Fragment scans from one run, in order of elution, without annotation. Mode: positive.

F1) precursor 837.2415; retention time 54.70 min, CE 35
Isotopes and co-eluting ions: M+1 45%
819.5081	2.7
751.2307	2.7
589.2474	7.8
549.1788	96.1
531.1797	2.6
505.2800	3.4
463.1268	10.7
301.1844	100.0
286.1663	11.2
258.1683	4.5

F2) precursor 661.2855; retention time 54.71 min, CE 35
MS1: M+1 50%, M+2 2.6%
643.9015	9.9
643.0860	47.6
636.5228	5.7
629.3735	100.0
617.5983	11.0
611.3828	18.8
574.3400	7.1
538.1625	57.8
509.9456	7.0
508.4438	10.6

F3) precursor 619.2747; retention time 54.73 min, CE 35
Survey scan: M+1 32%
601.4465	100.0
600.6097	19.1
583.3492	44.0
317.1157	53.5
315.1932	42.3
299.2545	27.4
273.1535	82.2
258.2180	26.9
242.1576	15.6
228.1435	23.1

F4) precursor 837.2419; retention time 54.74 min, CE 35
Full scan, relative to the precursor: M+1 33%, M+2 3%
819.4385	4.0
591.2023	2.0
589.2952	12.0
549.1493	94.1
531.3090	4.0
463.1024	8.8
343.1535	2.7
301.1327	100.0
286.1429	10.9
258.1531	4.8

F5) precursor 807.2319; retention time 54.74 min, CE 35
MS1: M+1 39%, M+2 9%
789.4196	6.0
788.2918	3.6
721.3425	3.3
559.3317	11.7
519.1708	97.6
501.3203	4.1
433.1381	10.0
289.2299	13.9
271.0754	100.0
253.1777	3.8

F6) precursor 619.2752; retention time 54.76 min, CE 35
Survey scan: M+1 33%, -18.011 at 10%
601.2534	100.0
583.3710	29.2
317.1473	38.4
315.2407	30.8
303.2432	14.5
299.2446	24.2
273.1872	67.6
258.1677	19.3
242.1264	15.8
228.1163	19.2

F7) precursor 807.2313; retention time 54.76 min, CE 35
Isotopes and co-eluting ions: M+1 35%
789.5594	3.9
788.7582	3.6
721.1282	2.6
559.2370	13.1
519.1367	93.7
475.2120	3.3
433.1511	8.0
289.2105	16.9
271.1500	100.0
253.1931	3.8

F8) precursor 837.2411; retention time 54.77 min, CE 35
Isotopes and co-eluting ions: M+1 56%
819.4501	2.2
751.2466	4.1
589.2758	7.0
549.1587	89.9
505.2426	2.4
463.1980	9.8
343.2750	2.4
301.1808	100.0
286.0841	8.4
258.1610	5.0

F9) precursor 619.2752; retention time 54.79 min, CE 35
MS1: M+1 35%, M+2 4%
601.3588	100.0
583.4013	40.4
317.1313	50.4
315.2513	33.3
303.2072	17.2
299.2195	27.5
273.1464	81.5
258.2174	19.0
242.1937	17.8
228.0939	23.7

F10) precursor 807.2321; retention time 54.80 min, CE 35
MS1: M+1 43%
788.9677	5.9
559.2805	12.5
558.5762	1.9
519.1504	87.5
501.1123	2.0
475.2340	2.4
433.1820	5.2
289.1288	19.9
271.0857	100.0
253.1302	5.3

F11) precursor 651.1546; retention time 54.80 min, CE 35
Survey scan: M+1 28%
633.2794	2.1
565.1418	6.4
558.3209	1.4
520.2103	12.9
519.1308	57.2
475.1892	2.8
433.1171	3.9
403.1369	1.4
272.1505	14.1
271.0863	100.0

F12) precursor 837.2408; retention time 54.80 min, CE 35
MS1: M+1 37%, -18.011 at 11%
819.3753	3.6
804.4454	2.8
589.3372	6.5
549.2048	88.0
531.3023	3.4
463.0441	9.8
343.2455	3.4
301.0944	100.0
286.0769	14.6
258.0806	5.4

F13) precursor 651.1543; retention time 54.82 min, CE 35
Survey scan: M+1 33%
633.3464	1.1
565.2349	5.2
519.1810	56.4
501.1517	1.4
475.1312	3.1
433.1435	4.6
403.1716	2.1
313.1205	1.2
271.1005	100.0

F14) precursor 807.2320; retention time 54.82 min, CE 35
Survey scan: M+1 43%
789.3062	3.2
721.3025	3.5
559.2691	15.9
519.1478	90.4
501.2466	2.4
475.2910	3.0
433.1246	7.7
289.1990	20.3
271.0679	100.0
253.0915	6.9

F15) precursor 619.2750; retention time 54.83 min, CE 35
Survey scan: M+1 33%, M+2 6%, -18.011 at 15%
601.3502	100.0
600.5155	18.7
583.3415	40.7
317.1346	43.4
315.1901	40.7
299.2004	29.8
273.2509	74.7
258.2607	18.1
242.1789	15.3
228.1634	21.5

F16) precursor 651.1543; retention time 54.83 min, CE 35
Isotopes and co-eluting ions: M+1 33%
633.3002	2.3
565.1274	5.4
558.2737	2.7
520.2153	14.2
519.1804	63.8
475.1473	3.2
433.0884	4.6
403.1603	3.1
272.0846	14.2
271.0506	100.0

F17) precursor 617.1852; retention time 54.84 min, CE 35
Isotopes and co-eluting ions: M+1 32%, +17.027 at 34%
599.3821	75.7
598.3408	17.1
581.2670	5.6
573.2729	12.6
555.3348	7.0
470.4042	23.8
469.3162	100.0
451.3398	4.9
366.3384	6.7
315.2696	4.1

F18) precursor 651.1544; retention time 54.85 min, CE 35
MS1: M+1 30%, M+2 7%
633.2311	2.1
565.2347	5.4
519.1529	62.7
475.2955	3.1
433.0965	5.6
403.2004	1.4
271.0604	100.0

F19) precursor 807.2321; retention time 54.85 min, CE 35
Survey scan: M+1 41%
789.2875	2.6
559.2795	17.0
519.1665	91.7
501.2851	2.6
475.1522	2.9
433.2604	5.1
289.1221	22.1
271.1503	100.0
253.1209	8.2
235.1696	2.1

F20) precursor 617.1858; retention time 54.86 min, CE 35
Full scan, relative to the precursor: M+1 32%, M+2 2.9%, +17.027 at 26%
599.3286	64.6
598.3260	22.3
581.4623	7.0
573.4987	9.9
572.6170	7.0
470.3699	25.0
469.3245	100.0
452.3341	5.8
451.1976	4.9
315.3039	5.5

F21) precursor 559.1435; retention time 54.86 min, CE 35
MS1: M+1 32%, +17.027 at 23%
550.1434	32.4
541.4053	84.4
540.4621	100.0
523.3408	35.1
515.4189	64.5
512.3428	45.4
505.3953	27.5
496.9127	28.3
311.2737	66.8
217.0930	34.6

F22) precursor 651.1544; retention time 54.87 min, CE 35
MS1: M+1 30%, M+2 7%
633.3723	1.8
565.1707	4.9
558.2984	2.6
520.2745	13.3
519.1302	59.0
475.1569	2.5
434.2326	1.6
433.0598	3.0
272.0582	12.8
271.0627	100.0

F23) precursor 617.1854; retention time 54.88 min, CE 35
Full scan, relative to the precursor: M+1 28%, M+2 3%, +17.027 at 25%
599.3894	65.8
598.3023	18.8
581.4659	7.7
573.3391	5.2
555.3746	6.2
470.4384	26.0
469.3123	100.0
452.4335	5.2
366.3617	5.4
315.2162	6.7

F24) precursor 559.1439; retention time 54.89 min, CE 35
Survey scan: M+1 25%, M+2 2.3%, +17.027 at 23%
541.3315	100.0
540.3480	78.9
523.2936	40.3
522.1442	30.2
515.3450	57.2
434.2420	56.2
395.2651	23.6
379.0193	34.5
311.1398	85.8
271.2208	34.9

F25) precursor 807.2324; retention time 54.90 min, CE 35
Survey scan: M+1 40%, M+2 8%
789.3397	2.5
721.2319	1.8
559.3915	15.8
519.1626	86.3
501.1950	2.0
475.3282	2.2
433.1385	6.1
289.1411	23.8
271.1473	100.0
253.1805	6.7

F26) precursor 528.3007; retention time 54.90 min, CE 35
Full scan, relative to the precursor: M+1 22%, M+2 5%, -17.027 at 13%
510.0776	57.4
492.3268	16.7
441.7008	8.0
433.1622	8.6
378.9208	51.5
378.2018	44.3
376.9227	13.0
347.3019	29.9
216.9277	100.0
198.9763	17.3

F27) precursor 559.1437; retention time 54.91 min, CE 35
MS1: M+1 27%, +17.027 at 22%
541.2899	100.0
540.2822	99.3
523.2460	26.4
521.9794	25.4
515.3564	29.3
499.5090	25.1
434.2908	26.2
412.9565	21.2
395.1865	29.3
311.2217	42.4

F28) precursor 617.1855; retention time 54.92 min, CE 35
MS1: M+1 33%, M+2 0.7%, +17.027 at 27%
599.3668	56.4
598.2189	26.0
581.3797	6.0
573.3058	3.7
470.4101	25.8
469.3358	100.0
451.2729	7.1
366.3541	6.7
315.2682	11.2
303.1855	3.8

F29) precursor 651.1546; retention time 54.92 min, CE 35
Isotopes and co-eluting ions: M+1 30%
633.2251	1.7
632.3642	1.2
565.1083	5.0
519.1725	55.5
475.2314	2.7
433.1645	4.2
403.1630	2.0
313.2176	1.8
271.1718	100.0

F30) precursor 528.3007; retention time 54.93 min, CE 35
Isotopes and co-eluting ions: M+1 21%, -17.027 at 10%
510.2924	37.3
509.5068	26.4
496.2120	16.9
484.4161	20.3
378.6547	63.7
377.7723	39.0
348.3028	18.1
347.2797	66.0
217.0773	100.0
198.9544	26.5

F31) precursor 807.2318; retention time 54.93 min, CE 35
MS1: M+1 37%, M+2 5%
789.3515	4.7
788.7234	1.8
717.1672	1.7
559.2258	18.4
519.1870	90.7
433.0567	6.7
289.1982	25.4
271.0869	100.0
253.1919	8.2
235.1514	2.0

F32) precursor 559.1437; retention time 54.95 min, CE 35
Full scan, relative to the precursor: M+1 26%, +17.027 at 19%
541.4523	100.0
540.5299	55.7
530.6627	17.8
515.3182	30.0
497.3059	22.5
447.2134	17.1
363.2391	19.1
329.1123	26.9
311.2286	31.2
292.1804	18.0

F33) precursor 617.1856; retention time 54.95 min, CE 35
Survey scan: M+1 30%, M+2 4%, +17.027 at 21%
599.4290	36.9
598.3340	21.3
573.3732	6.2
572.1132	5.4
470.4185	26.7
469.2990	100.0
454.3542	8.6
451.2754	8.4
366.3588	6.5
315.2091	5.9

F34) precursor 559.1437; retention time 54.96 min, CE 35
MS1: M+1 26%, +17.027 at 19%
542.2861	100.0
541.2976	81.5
524.4672	19.4
516.0048	18.9
515.3401	63.6
498.4053	18.5
434.2404	37.1
347.3225	20.0
311.1617	17.6
271.1710	34.5

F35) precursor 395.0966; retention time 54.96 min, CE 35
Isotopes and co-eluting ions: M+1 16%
377.1603	12.7
291.0851	14.9
231.0827	1.6
213.0298	1.3
164.9900	5.6
146.9644	100.0
126.9982	2.8
118.9607	4.2

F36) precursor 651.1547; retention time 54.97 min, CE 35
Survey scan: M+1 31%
633.2774	1.3
632.2501	1.0
565.0741	4.3
519.1502	56.4
501.2631	1.9
475.2268	3.0
433.2065	5.0
403.2060	2.1
271.0703	100.0

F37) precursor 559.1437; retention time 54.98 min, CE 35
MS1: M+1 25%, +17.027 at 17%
549.3033	34.1
541.2323	78.1
540.3410	100.0
522.3009	20.0
515.4382	51.4
514.3091	28.6
498.4800	18.2
434.1805	36.4
379.2415	17.7
311.2375	33.7

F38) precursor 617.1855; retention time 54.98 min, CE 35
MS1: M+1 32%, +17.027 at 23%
599.3185	53.3
598.3785	35.8
470.3635	21.2
469.3475	100.0
454.3967	9.4
452.3861	8.3
451.2877	13.8
366.3014	9.3
315.2783	12.2
308.1840	7.0

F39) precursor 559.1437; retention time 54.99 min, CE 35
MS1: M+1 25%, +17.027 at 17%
549.9716	24.1
542.2399	98.4
541.2579	100.0
523.3090	39.2
515.3331	42.0
486.2964	19.4
434.2202	34.2
394.7457	42.4
329.0249	21.7
311.2433	35.8

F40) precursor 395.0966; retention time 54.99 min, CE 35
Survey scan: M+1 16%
377.2198	13.7
291.1523	13.3
231.1195	2.4
212.9544	1.5
165.0712	3.9
147.0324	100.0
126.9817	2.8
118.9092	4.6

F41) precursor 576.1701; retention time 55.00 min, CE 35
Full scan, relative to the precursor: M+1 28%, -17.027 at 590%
567.5259	3.1
558.5828	67.9
557.4566	24.4
544.4633	5.4
540.2822	5.4
504.2219	4.0
413.3768	3.1
395.2664	100.0
394.6558	20.0
359.2370	3.0

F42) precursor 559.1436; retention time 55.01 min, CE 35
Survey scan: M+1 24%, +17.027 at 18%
542.2696	26.7
541.2349	100.0
540.1946	38.8
517.7088	17.8
515.3107	21.5
514.4755	20.9
513.3900	25.0
499.2219	17.7
434.3242	48.0
378.4053	18.2

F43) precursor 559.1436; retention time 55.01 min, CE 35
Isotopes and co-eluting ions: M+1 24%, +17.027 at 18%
542.3432	45.0
541.3455	100.0
523.1356	10.4
455.4081	18.9
434.3766	16.3
397.2929	12.0
396.0533	14.2
395.1400	27.9
328.9837	11.9
311.2186	37.5

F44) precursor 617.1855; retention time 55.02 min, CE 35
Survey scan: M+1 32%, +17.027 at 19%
599.3911	64.7
598.3212	30.8
573.5037	14.0
569.1816	8.8
555.2542	9.8
470.3445	18.2
469.4366	100.0
454.2658	11.1
315.2467	34.2
297.1845	8.4

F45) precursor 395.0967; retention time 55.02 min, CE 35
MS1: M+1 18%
377.1488	12.6
291.1716	12.9
231.0655	2.9
213.0494	1.1
164.9457	5.0
146.9406	100.0
127.0293	2.6
119.0250	4.1

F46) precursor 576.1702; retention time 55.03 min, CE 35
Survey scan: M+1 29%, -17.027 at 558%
558.5589	54.7
557.5086	13.6
539.4479	4.6
515.9300	4.1
501.4672	3.3
396.9557	3.1
395.1321	100.0
393.8625	2.6
383.2979	2.7
299.2304	3.6

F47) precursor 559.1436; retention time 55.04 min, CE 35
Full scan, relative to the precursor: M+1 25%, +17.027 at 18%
541.5928	32.8
540.8344	100.0
531.0152	39.2
523.3701	22.6
522.6271	24.5
515.0132	26.1
499.3320	25.0
413.3795	35.5
397.0590	26.7
311.2773	26.4

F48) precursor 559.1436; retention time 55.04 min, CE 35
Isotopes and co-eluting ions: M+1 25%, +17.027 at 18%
542.2908	83.4
541.2595	100.0
532.0708	18.3
498.2058	15.0
497.0781	15.1
455.2109	27.7
434.4233	16.4
394.9816	60.3
311.1837	54.5
271.2052	23.0

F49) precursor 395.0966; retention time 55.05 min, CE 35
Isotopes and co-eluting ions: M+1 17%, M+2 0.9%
377.1781	11.3
291.1676	13.8
231.1494	2.0
212.9699	1.0
165.0404	5.0
146.9465	100.0
127.0201	3.4
118.9785	4.7

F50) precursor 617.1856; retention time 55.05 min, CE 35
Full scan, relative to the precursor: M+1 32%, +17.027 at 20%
599.4564	83.8
598.3328	38.6
470.3416	10.8
469.3423	100.0
454.3365	13.4
452.2543	13.6
451.0582	13.8
366.1905	10.8
315.1628	51.2
297.2535	11.4

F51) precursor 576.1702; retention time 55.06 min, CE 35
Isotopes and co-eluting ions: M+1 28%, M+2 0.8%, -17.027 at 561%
558.5989	44.2
557.8301	5.2
557.1529	2.5
395.0760	100.0

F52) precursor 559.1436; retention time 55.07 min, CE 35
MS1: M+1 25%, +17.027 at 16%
544.0197	67.6
541.2180	69.6
540.3437	61.2
434.3404	100.0
412.4387	79.5
393.1870	59.6
390.3642	55.9
311.0192	69.5
300.0496	63.3
257.1878	49.7

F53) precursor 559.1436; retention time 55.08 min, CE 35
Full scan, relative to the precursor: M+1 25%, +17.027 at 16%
542.3287	34.4
541.1839	100.0
527.2913	21.2
507.0197	20.7
455.3456	47.2
395.2694	80.6
377.0873	21.5
353.2126	36.6
311.2064	23.3
271.1356	26.7

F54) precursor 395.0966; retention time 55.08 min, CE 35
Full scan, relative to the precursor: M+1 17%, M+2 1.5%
377.2259	14.2
291.0831	12.9
231.0837	3.3
213.1191	1.8
164.9696	5.8
146.9795	100.0
127.0439	3.6
118.9497	5.1

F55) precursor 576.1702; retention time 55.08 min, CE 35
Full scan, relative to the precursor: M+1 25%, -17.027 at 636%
558.6113	43.4
557.6402	9.2
395.0985	100.0
358.9880	1.1
255.0702	2.2

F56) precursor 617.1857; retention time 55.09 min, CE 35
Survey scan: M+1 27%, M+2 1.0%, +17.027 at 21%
599.3644	92.8
598.2552	56.1
581.1333	23.5
572.8058	23.9
571.9025	17.6
469.3510	92.7
454.2557	19.8
453.0402	18.1
451.4993	17.0
315.2049	100.0

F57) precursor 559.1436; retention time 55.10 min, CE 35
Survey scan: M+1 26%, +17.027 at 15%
541.3353	27.7
540.3604	53.2
531.3765	43.4
529.2260	22.6
516.3109	23.6
515.4806	100.0
434.2946	28.4
413.2758	55.2
299.1622	31.1
271.2957	26.4

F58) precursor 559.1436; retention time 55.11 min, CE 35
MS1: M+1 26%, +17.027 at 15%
551.2584	15.8
542.2597	100.0
541.2755	87.5
523.1934	23.0
515.4367	16.0
493.2272	15.8
434.2946	50.3
395.2186	79.8
311.1981	48.7
243.1158	16.5

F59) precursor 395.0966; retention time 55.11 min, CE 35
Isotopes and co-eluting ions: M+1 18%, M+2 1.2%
377.1365	12.4
291.1522	11.9
231.0597	3.5
213.0819	1.1
165.0301	3.3
146.9386	100.0
127.0345	3.1
119.0327	3.9

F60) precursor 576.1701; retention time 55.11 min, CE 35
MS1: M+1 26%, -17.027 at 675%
558.5617	42.5
557.3355	4.4
395.1650	100.0
254.9668	1.1

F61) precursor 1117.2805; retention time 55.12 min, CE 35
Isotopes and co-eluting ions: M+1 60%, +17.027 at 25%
978.1747	88.6
972.7037	52.7
936.4701	62.5
617.2791	100.0
599.7085	48.6
555.3367	40.6
525.7192	20.8
379.3843	27.9

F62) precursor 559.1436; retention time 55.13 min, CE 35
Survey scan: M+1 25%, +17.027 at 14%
545.2543	52.4
541.5851	52.1
540.8607	87.3
515.4200	58.3
434.3901	65.2
412.1401	72.9
399.7976	56.4
379.4340	42.5
271.1691	100.0
208.1507	36.5

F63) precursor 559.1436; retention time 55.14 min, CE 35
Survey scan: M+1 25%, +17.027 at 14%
542.4325	94.2
541.3085	100.0
523.2729	25.2
515.0333	27.1
494.9811	24.6
455.2904	50.3
435.4873	21.7
395.2367	89.9
311.0971	28.7
271.0106	27.2

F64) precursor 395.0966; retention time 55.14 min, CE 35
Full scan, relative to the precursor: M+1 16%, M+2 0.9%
377.1763	12.5
291.0432	13.3
231.0226	2.4
213.0129	1.4
164.9650	4.3
146.9772	100.0
126.9265	3.5
118.9568	4.3

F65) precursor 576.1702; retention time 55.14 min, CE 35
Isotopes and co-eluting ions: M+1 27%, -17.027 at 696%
558.7470	34.3
557.8080	14.1
531.6472	1.2
470.0676	1.1
395.0219	100.0
255.2042	1.2

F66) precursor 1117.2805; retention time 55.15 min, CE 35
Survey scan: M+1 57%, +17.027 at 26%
1098.9325	62.4
1080.6422	22.7
984.5059	20.7
955.1328	41.0
951.6276	10.8
825.3888	16.3
617.1544	100.0
599.0267	12.2
520.0581	43.1
467.4017	13.9

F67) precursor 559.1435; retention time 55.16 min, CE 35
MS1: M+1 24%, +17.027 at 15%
550.3525	49.4
542.5919	48.4
541.4258	100.0
540.6280	55.6
531.3423	30.8
515.3560	35.8
514.3063	27.7
471.1439	29.2
413.2833	71.2
399.4772	27.0

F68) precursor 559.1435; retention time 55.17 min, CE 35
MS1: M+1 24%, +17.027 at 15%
550.8008	31.7
542.4434	61.1
541.3791	100.0
533.3422	21.3
523.1432	30.9
515.1978	26.4
434.1257	18.4
396.1436	18.0
395.1310	57.8
271.1131	18.5

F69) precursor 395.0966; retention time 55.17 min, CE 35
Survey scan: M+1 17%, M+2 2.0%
377.1410	11.8
291.0701	12.0
231.0680	2.6
212.9736	1.3
165.0827	4.9
146.9440	100.0
127.0053	2.3
118.9437	3.9

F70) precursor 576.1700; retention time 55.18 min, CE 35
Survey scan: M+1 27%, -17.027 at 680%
558.6634	55.3
557.5953	24.4
540.0930	2.5
515.5329	5.8
454.1012	2.0
419.1913	3.2
414.3152	2.3
395.2536	100.0
365.1539	2.2
165.0322	3.6

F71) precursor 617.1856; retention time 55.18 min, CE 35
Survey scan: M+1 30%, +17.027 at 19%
599.4760	100.0
598.3781	70.0
581.4416	13.2
573.3856	15.7
572.5029	15.8
571.3555	15.9
469.3085	20.8
395.1872	16.8
315.2999	87.5
297.0294	16.3

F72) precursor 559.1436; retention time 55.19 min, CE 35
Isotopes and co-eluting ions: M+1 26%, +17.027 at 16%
541.3470	100.0
523.1592	13.9
521.6949	16.0
517.4798	16.2
515.3620	12.9
512.5247	12.2
497.5231	15.0
413.8340	17.3
293.2380	16.1
175.2096	14.8

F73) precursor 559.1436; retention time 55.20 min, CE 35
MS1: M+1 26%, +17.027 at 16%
542.4084	80.4
541.1962	100.0
532.3027	22.0
516.4448	27.5
515.3383	26.0
513.4092	21.7
494.4954	23.8
475.2463	21.2
455.2780	28.6
395.0928	58.3

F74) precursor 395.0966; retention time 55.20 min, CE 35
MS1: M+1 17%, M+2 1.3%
377.1844	12.6
291.1235	14.1
231.0520	2.1
213.0499	2.0
164.9716	5.1
146.9524	100.0
126.9246	3.4
119.0200	3.7

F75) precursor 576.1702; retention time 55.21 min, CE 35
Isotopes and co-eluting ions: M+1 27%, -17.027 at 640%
558.6494	47.6
558.0291	4.4
557.3983	7.7
413.2906	1.0
395.0847	100.0
359.1023	1.5

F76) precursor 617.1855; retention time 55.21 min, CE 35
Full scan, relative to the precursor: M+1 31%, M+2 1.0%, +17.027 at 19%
599.4358	100.0
598.4368	52.2
581.2601	16.0
573.4702	19.2
572.5831	17.2
571.6425	12.8
469.3789	18.2
315.2075	47.2
303.2720	13.2
297.2167	10.9

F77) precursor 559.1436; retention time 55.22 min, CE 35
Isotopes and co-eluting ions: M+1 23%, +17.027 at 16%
542.4557	43.2
541.3467	100.0
540.0966	28.4
524.6793	27.9
515.4700	45.0
455.2084	28.1
430.3675	27.0
412.2973	26.7
307.3722	23.4
271.0958	34.6

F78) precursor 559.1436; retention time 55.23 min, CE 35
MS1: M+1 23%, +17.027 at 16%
542.3589	98.9
541.2927	100.0
524.5096	21.1
523.1307	37.0
499.5019	26.8
434.3452	20.0
414.1654	23.9
396.3546	31.2
395.1863	54.3
387.3707	19.7

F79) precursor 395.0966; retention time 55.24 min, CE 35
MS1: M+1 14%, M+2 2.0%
377.2138	12.3
291.0835	11.2
230.9944	2.8
165.0023	4.2
146.9338	100.0
126.9985	3.8
118.9395	5.4

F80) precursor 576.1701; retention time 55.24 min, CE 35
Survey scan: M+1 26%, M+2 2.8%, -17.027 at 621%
558.6669	49.3
557.4777	5.3
395.0985	100.0

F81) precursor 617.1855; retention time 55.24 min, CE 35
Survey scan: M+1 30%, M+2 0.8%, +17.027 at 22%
599.4159	100.0
598.5400	71.3
573.3364	12.0
572.4057	20.9
571.3565	14.2
469.2889	10.8
453.1472	12.9
452.0913	12.3
315.1511	60.8
297.2180	12.2

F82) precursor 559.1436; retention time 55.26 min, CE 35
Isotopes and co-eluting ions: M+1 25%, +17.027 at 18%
541.4710	100.0
540.7946	96.3
527.5709	40.2
455.1513	28.1
434.2877	28.7
420.4423	57.5
396.2413	33.7
392.3927	48.1
311.2342	37.3
271.2101	29.5

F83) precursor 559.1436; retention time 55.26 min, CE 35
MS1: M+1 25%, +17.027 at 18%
542.3445	44.9
541.4034	100.0
532.2372	15.0
531.2820	9.1
478.3770	10.8
434.0186	19.7
411.6963	18.7
395.1391	41.0
311.0928	23.4
231.0703	10.7

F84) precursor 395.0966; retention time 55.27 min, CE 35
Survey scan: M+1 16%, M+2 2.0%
377.2222	12.4
291.1499	12.2
231.1568	2.9
213.0660	1.1
165.0544	5.4
146.9735	100.0
126.9968	2.2
119.0663	4.6

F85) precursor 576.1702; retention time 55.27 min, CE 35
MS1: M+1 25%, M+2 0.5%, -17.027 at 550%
558.6875	41.3
557.3948	9.4
470.4014	1.1
395.1768	100.0
359.0878	1.0
164.9497	1.0

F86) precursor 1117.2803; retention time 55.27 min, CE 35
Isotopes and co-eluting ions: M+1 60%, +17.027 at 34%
1098.7869	30.5
1080.5797	23.9
954.5305	19.2
937.6992	18.8
745.5482	24.0
617.0906	100.0
587.4240	26.3
557.3006	13.3
463.4782	15.3
423.0848	23.8

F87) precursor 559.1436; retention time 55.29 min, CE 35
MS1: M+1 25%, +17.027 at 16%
550.9872	14.2
542.2073	16.4
541.3707	100.0
540.3307	45.1
532.1840	11.7
530.2407	10.6
514.2707	16.3
434.3278	18.8
412.2844	13.1
292.9518	10.6

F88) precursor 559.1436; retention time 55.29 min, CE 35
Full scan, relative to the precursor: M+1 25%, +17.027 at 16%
542.4337	76.9
541.2537	100.0
531.6342	19.9
525.1497	19.3
489.8434	21.9
455.1233	27.3
434.3255	20.0
395.2209	42.5
383.6629	19.0
293.1060	15.5

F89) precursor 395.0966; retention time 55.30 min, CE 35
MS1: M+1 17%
377.2141	12.6
291.1467	13.7
231.0101	1.7
213.0468	1.4
165.0367	4.9
146.9491	100.0
126.9614	2.8
119.0314	5.3

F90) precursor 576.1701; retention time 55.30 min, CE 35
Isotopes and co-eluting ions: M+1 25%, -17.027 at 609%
559.0546	16.7
558.4182	34.2
557.3411	4.5
395.0950	100.0

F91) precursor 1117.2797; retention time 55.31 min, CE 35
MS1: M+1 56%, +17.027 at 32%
1027.9889	9.5
953.6549	14.8
768.5994	13.5
751.4172	13.1
636.6765	11.4
617.1599	100.0
599.2083	32.6
587.2306	16.6
449.2009	24.0
365.2868	12.6

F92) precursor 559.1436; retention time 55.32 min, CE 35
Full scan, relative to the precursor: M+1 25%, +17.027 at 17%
542.3643	52.7
541.3685	100.0
540.3653	50.1
533.8298	46.3
531.1369	45.1
527.2892	37.5
517.4389	30.9
515.2458	53.5
474.7322	28.6
311.1912	32.3

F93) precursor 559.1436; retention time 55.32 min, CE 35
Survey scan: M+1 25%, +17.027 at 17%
542.2924	35.8
541.3560	100.0
515.1554	19.0
478.8915	13.0
468.1058	11.9
439.3715	13.8
396.1552	26.3
395.1060	44.0
311.0548	15.4
271.0604	23.2

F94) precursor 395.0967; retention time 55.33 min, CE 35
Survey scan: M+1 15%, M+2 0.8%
377.1906	12.5
291.1670	13.4
231.0754	2.0
165.0700	5.3
146.9927	100.0
127.0359	3.1
119.0112	3.3

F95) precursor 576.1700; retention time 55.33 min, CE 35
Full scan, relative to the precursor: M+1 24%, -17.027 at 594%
558.7446	41.4
557.7548	10.1
556.7712	1.5
539.4321	1.1
395.0795	100.0
376.9565	1.1

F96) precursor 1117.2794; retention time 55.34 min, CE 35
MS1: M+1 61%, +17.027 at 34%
1106.4774	36.1
1100.3811	25.0
1099.5010	28.0
1098.5177	19.6
983.5698	16.1
683.4026	19.9
617.3695	100.0
520.4776	15.7
432.4938	19.5
420.3812	18.9

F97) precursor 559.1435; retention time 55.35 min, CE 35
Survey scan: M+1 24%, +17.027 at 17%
550.5248	28.1
541.3625	100.0
540.2839	57.6
530.3371	15.8
529.4745	15.4
523.1260	34.9
520.8257	28.6
513.3890	27.6
473.3564	15.1
395.0040	15.0

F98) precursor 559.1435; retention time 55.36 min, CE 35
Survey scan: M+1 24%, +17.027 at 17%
551.4420	9.8
550.8071	10.2
542.2703	24.6
541.3276	100.0
528.3024	11.8
515.2014	12.0
497.6861	10.2
455.1367	11.4
395.0043	25.6
293.1580	12.5

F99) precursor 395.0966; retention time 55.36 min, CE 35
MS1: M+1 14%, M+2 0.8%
377.1566	15.1
291.1472	13.4
231.0897	2.4
212.9464	1.7
164.9747	6.1
146.9643	100.0
127.0066	3.8
119.0760	4.9

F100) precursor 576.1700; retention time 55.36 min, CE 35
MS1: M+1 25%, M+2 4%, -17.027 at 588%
558.6160	50.7
557.6068	8.9
395.1863	100.0
165.0475	1.2

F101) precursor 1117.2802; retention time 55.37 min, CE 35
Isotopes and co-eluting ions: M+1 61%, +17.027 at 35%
1099.8035	11.6
1098.6777	27.5
1073.4559	15.8
868.2964	12.8
784.6654	11.5
764.4274	15.3
617.3613	100.0
557.3768	13.4
552.2388	10.3
431.1523	11.1

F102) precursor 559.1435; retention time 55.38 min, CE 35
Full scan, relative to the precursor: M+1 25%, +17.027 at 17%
541.2822	53.1
540.3470	100.0
530.5463	31.0
515.0248	19.6
513.4861	18.6
434.4107	20.2
410.2795	23.1
395.1323	28.4
386.4312	28.1
255.0697	22.2

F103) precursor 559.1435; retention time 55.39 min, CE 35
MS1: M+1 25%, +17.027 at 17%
542.3120	67.8
541.3438	100.0
532.4099	13.6
518.3680	13.1
515.4942	12.9
481.4698	17.8
434.5318	13.0
396.3040	19.4
394.9274	23.0
394.0549	17.1

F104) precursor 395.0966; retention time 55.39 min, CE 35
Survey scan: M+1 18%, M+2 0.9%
377.1193	10.9
291.0911	12.4
231.0944	2.2
165.0580	5.3
146.9707	100.0
127.0469	2.8
119.0697	4.5

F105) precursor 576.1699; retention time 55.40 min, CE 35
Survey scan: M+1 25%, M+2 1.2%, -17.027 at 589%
558.6365	48.8
558.0259	3.8
557.3421	10.3
531.3913	1.4
501.2218	1.3
410.2574	3.4
395.1909	100.0
359.1212	1.5
255.1457	1.4
165.1014	1.2

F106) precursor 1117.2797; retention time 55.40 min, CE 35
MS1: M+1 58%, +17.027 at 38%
1099.4786	33.2
1098.7266	17.2
1073.7090	17.6
1050.3632	24.7
969.6967	25.0
651.6284	26.1
630.4270	19.3
622.5163	22.8
617.2014	100.0
519.3672	17.9

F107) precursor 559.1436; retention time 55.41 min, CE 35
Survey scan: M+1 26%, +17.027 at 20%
541.3724	41.2
540.4877	100.0
528.2079	25.1
515.1531	24.4
513.4092	20.8
483.1805	20.4
478.4250	24.0
386.3272	27.9
385.3782	23.0
309.2155	21.2

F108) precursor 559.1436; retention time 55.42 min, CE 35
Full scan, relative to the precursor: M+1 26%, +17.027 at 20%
542.3132	100.0
541.2403	78.0
533.1415	12.4
506.2186	13.1
474.9974	17.7
464.4999	29.8
455.9896	19.0
396.0797	30.3
378.6602	12.8
293.0490	20.7

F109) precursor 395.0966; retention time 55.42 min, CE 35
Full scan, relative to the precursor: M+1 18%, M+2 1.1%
377.1259	13.1
291.1730	11.7
231.1498	2.7
164.9806	6.0
146.9667	100.0
127.0684	3.0
119.0382	3.8

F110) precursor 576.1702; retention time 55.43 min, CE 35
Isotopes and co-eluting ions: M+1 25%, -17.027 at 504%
558.6896	46.3
557.9340	3.5
557.3277	9.0
539.2272	1.1
501.2407	1.1
490.3958	1.2
395.1697	100.0
165.0967	1.1

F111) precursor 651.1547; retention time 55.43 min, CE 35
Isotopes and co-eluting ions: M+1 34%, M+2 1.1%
565.1889	5.0
519.1707	62.9
501.1353	1.3
475.1967	3.0
433.1628	6.0
403.1478	2.6
313.1296	1.2
271.0803	100.0

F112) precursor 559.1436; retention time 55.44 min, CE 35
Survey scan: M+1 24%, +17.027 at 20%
542.2625	16.6
541.3692	100.0
540.4500	43.7
515.1998	28.3
455.2593	17.7
412.5067	14.5
411.0431	14.8
397.4122	13.2
395.1084	32.7
267.1397	13.8

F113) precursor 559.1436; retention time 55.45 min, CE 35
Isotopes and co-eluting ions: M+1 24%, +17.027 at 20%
542.4001	100.0
541.1622	87.8
532.1777	48.3
523.1902	26.0
516.6097	32.8
515.3264	26.6
500.2891	21.3
485.3807	27.0
373.2407	23.4
311.7776	21.9

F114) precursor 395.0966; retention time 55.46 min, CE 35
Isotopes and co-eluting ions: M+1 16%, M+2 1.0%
377.1663	11.9
291.1150	11.8
231.0321	3.2
213.0304	1.7
164.9536	5.2
146.9445	100.0
127.0098	2.4
118.9766	4.5

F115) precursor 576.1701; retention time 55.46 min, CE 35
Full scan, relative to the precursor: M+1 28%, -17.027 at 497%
558.6564	54.6
557.5075	12.7
544.7050	1.7
489.7109	1.3
410.2985	4.0
395.1260	100.0
231.1259	1.7

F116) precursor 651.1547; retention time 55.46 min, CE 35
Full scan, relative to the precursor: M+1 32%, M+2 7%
633.3249	1.4
565.1785	6.5
519.1896	60.8
501.1993	1.6
475.2379	3.6
433.2222	6.4
403.2031	2.3
271.0928	100.0

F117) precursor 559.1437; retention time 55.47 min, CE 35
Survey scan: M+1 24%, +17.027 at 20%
541.2957	100.0
540.2697	62.0
523.3249	17.9
515.3428	36.6
513.3589	17.3
414.1605	21.2
394.3315	19.2
385.3290	33.2
340.2809	17.8
293.2171	24.2

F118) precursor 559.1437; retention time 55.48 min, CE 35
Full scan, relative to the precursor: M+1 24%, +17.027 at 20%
542.4226	100.0
541.4790	97.5
532.4374	42.6
516.3907	28.2
515.4067	82.0
513.8238	30.1
487.7587	32.5
470.1523	31.8
430.3799	20.3
381.1818	21.8

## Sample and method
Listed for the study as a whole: Petroselinum crispum, blank sample
Mass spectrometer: LTQ-FT (Thermo Fisher Scientific)
Sample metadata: tissue: shoot; cultivar: Paramount; treatment: cultivation shelf grown; organism: Petroselinum crispum
Study: LC-MS analysis of parsley
